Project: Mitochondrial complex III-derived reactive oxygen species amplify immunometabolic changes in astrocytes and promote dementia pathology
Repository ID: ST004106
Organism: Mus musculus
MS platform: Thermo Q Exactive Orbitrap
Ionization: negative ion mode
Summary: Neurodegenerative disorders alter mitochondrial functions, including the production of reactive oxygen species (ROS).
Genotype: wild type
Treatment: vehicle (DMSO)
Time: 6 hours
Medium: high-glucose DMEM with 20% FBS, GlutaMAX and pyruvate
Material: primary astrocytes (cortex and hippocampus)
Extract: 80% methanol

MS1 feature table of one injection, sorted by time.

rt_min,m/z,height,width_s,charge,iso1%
12.15,519.040,9.4e4,11,-,-
12.15,370.054,6.1e4,10,-,-
12.15,465.014,5.7e4,12,-,-
12.15,387.071,5.0e4,11,-,-
12.15,637.057,4.4e4,11,-,-
12.15,886.551,4.1e4,21,-,-
12.15,102.028,3.9e4,10,-,-
12.17,269.941,7.5e4,22,-,-
12.17,135.020,4.1e4,42,-,-
12.17,131.091,2.8e4,15,-,-
12.19,184.001,2.0e5,12,-,-
12.19,243.027,8.1e4,16,-,-
12.19,322.043,7.3e4,11,-,-
12.19,178.044,3.8e4,15,-,-
12.21,380.026,1.3e5,10,-,-
12.21,341.004,1.0e5,11,-,-
12.21,344.038,9.7e4,9,-,-
12.21,331.043,7.1e4,7,-,-
12.21,460.086,6.4e4,7,-,-
12.21,314.013,6.1e4,16,-,-
12.21,824.175,5.5e4,10,-,-
12.21,204.070,3.6e4,7,-,-
12.21,201.018,3.6e4,5,-,-
12.21,323.028,3.6e4,13,-,-
12.21,83.218,3.4e4,5,-,-
12.21,635.122,3.3e4,7,-,-
12.21,112.922,3.2e4,7,-,-
12.21,150.019,3.0e4,10,-,-
12.23,324.945,2.4e5,9,-,-
12.23,839.091,1.5e5,9,1,30
12.23,817.110,1.3e5,9,1,27
12.23,257.034,1.0e5,12,-,-
12.23,688.065,9.4e4,6,-,-
12.23,476.074,7.4e4,6,-,-
12.23,201.052,4.7e4,13,-,-
12.23,861.069,4.7e4,5,-,-
12.23,210.931,4.5e4,5,-,-
12.23,239.140,4.4e4,6,-,-
12.23,135.031,4.2e4,16,-,-
12.23,353.999,3.9e4,6,-,-
12.23,149.994,3.6e4,9,-,-
12.25,628.056,3.6e5,6,1,21
12.25,417.037,1.6e5,6,-,-
12.25,112.052,1.3e5,16,-,-
12.25,228.957,1.2e5,6,-,-
12.25,684.050,1.0e5,7,-,-
12.25,239.034,7.7e4,9,-,-
12.25,183.041,7.3e4,13,-,-
12.25,710.047,5.8e4,5,-,-
12.25,344.022,4.7e4,9,-,-
12.25,335.157,4.6e4,11,-,-
12.27,360.016,2.9e5,6,-,-
12.27,268.916,2.5e5,7,-,-
12.27,497.101,1.4e5,13,1,21
12.27,265.974,1.4e5,7,-,-
12.27,329.028,1.2e5,5,-,-
12.27,329.987,9.3e4,17,-,-
12.27,151.521,8.9e4,7,-,-
12.27,252.924,5.3e4,5,-,-
12.27,219.062,5.1e4,7,-,-
12.29,399.009,3.1e5,5,-,-
12.29,274.872,2.1e5,4,-,-
12.29,726.033,1.8e5,5,-,-
12.29,314.880,9.7e4,4,-,-
12.29,307.151,5.9e4,11,-,-
12.29,336.061,3.7e4,6,-,-
12.29,192.014,3.7e4,9,-,-
12.29,253.093,3.1e4,20,-,-
12.31,193.953,3.7e5,7,-,-
12.31,388.065,3.1e5,5,-,-
12.31,268.983,2.6e5,8,-,-
12.31,424.965,2.0e5,4,-,-
12.31,257.007,1.3e5,5,-,-
12.31,202.035,7.1e4,6,-,-
12.31,227.015,5.4e4,54,-,-
12.31,298.069,4.7e4,5,-,-
12.31,163.040,3.7e4,23,-,-
12.31,142.014,3.6e4,7,-,-
12.31,150.002,2.8e4,11,-,-
12.33,135.945,4.0e5,7,-,-
12.33,224.023,1.6e5,6,-,-
12.33,162.020,1.2e5,109,-,-
12.33,347.039,1.1e5,8,-,-
12.33,186.041,8.8e4,15,-,-
12.33,199.170,6.7e4,71,-,-
12.33,398.025,5.6e4,8,-,-
12.35,237.988,3.7e5,10,-,-
12.35,241.059,3.0e5,13,-,-
12.35,503.959,1.6e5,7,-,-
12.35,189.051,1.4e5,16,-,-
12.35,157.087,1.3e5,408,-,-
12.37,73.029,2.9e5,13,-,-
12.37,178.960,2.7e5,27,-,-
12.37,198.917,2.7e5,30,-,-
12.37,99.009,2.5e5,14,-,-
12.37,245.007,2.3e5,6,-,-
12.37,154.975,1.3e5,12,-,-
12.37,184.061,1.3e5,16,-,-
12.37,428.855,1.3e5,17,-,-
12.37,96.981,1.2e5,11,-,-
12.37,339.036,9.6e4,7,-,-
12.37,274.912,4.6e4,7,-,-
12.39,214.996,2.5e5,7,-,-
12.39,202.072,2.4e5,14,-,-
12.39,80.963,2.3e5,14,-,-
12.39,99.020,2.2e5,138,-,-
12.39,96.961,2.1e5,23,-,-
12.39,239.982,1.5e5,7,-,-
12.39,96.979,1.5e5,17,-,-
12.39,262.093,6.5e4,28,-,-
12.39,77.884,5.9e4,18,-,-
12.41,140.976,3.5e5,16,-,-
12.41,445.052,3.5e5,17,-,-
12.41,184.986,3.5e5,14,-,-
12.41,175.947,2.3e5,25,-,-
12.41,264.952,1.7e5,11,-,-
12.41,173.009,7.9e4,12,-,-
12.41,73.215,6.0e4,19,-,-
12.41,83.014,4.8e4,11,-,-
12.41,77.885,3.5e4,10,-,-
12.43,392.904,2.8e5,19,-,-
12.43,73.232,2.5e5,16,-,-
12.43,374.913,1.6e5,12,-,-
12.43,258.926,1.5e5,7,-,-
12.45,79.966,2.1e5,8,-,-
12.45,142.975,1.3e5,10,-,-
12.45,330.879,7.8e4,18,-,-
12.45,139.980,6.7e4,16,-,-
12.47,96.975,3.6e5,13,-,-
12.47,176.874,3.1e5,13,-,-
12.47,782.807,3.1e5,16,-,-
12.47,192.023,2.1e5,29,-,-
12.49,416.841,2.1e5,23,-,-
12.49,292.791,1.2e5,12,-,-
12.49,180.059,1.1e5,6,-,-
12.49,512.839,8.1e4,36,-,-
12.49,537.742,5.0e4,18,-,-
12.51,176.948,2.7e5,11,-,-
12.51,194.966,2.5e5,19,-,-
12.51,236.902,2.4e5,28,-,-
12.51,632.768,1.2e5,7,-,-
12.51,278.934,1.1e5,13,-,-
12.51,432.856,1.0e5,39,-,-
12.51,157.050,6.2e4,10,-,-
12.53,496.862,2.8e5,37,-,-
12.53,194.971,2.4e5,14,-,-
12.53,416.850,1.7e5,14,-,-
12.53,634.744,1.5e5,24,-,-
12.53,110.025,1.4e5,305,-,-
12.53,146.028,1.3e5,8,-,-
12.53,490.880,1.1e5,16,-,-
12.55,415.845,3.5e5,27,-,-
12.55,113.024,3.1e5,367,-,-
12.55,534.804,1.8e5,37,-,-
12.55,157.014,1.2e5,7,-,-
12.57,397.889,2.1e5,29,-,-
12.57,732.721,1.9e5,25,-,-
12.57,194.926,1.8e5,10,-,-
12.57,273.002,1.2e5,13,-,-
12.57,791.319,1.0e5,13,-,-
12.57,152.035,8.8e4,17,-,-
12.59,112.015,1.6e5,305,-,-
12.59,194.920,1.4e5,19,-,-
12.59,404.053,1.3e5,29,-,-
12.59,652.755,1.1e5,26,-,-
12.59,123.056,1.1e5,305,-,-
12.59,240.979,1.1e5,17,-,-
12.59,159.066,1.0e5,162,-,-
12.59,880.782,9.0e4,22,-,-
12.59,220.970,8.4e4,23,-,-
12.59,192.014,8.4e4,8,-,-
12.59,300.909,7.9e4,11,-,-
12.59,277.032,7.2e4,16,-,-
12.59,202.932,4.3e4,12,-,-
12.59,176.028,4.0e4,10,-,-
12.61,123.020,1.3e5,305,-,-
12.61,117.056,9.5e4,301,-,-
12.61,232.902,8.5e4,9,-,-
12.61,242.985,7.8e4,302,-,-
12.63,156.912,2.0e5,5,-,-
12.63,126.031,1.4e5,36,-,-
12.63,261.028,9.9e4,13,-,-
12.63,158.046,8.7e4,39,-,-
12.63,554.778,8.1e4,16,-,-
12.63,242.080,6.3e4,20,-,-
12.63,161.036,6.1e4,6,-,-
12.63,78.962,4.2e4,10,-,-
12.65,198.893,1.5e5,36,-,-
12.65,162.019,1.1e5,16,-,-
12.65,115.076,9.5e4,104,-,-
12.65,139.017,9.0e4,77,-,-
12.65,283.264,8.9e4,301,-,-
12.65,154.014,8.2e4,11,-,-
12.65,151.040,6.6e4,301,-,-
12.65,240.080,6.3e4,12,-,-
12.65,296.894,6.0e4,18,-,-
12.65,100.040,5.6e4,118,-,-
12.65,454.976,5.5e4,15,-,-
12.67,436.827,1.4e5,30,-,-
12.67,102.056,7.8e4,299,-,-
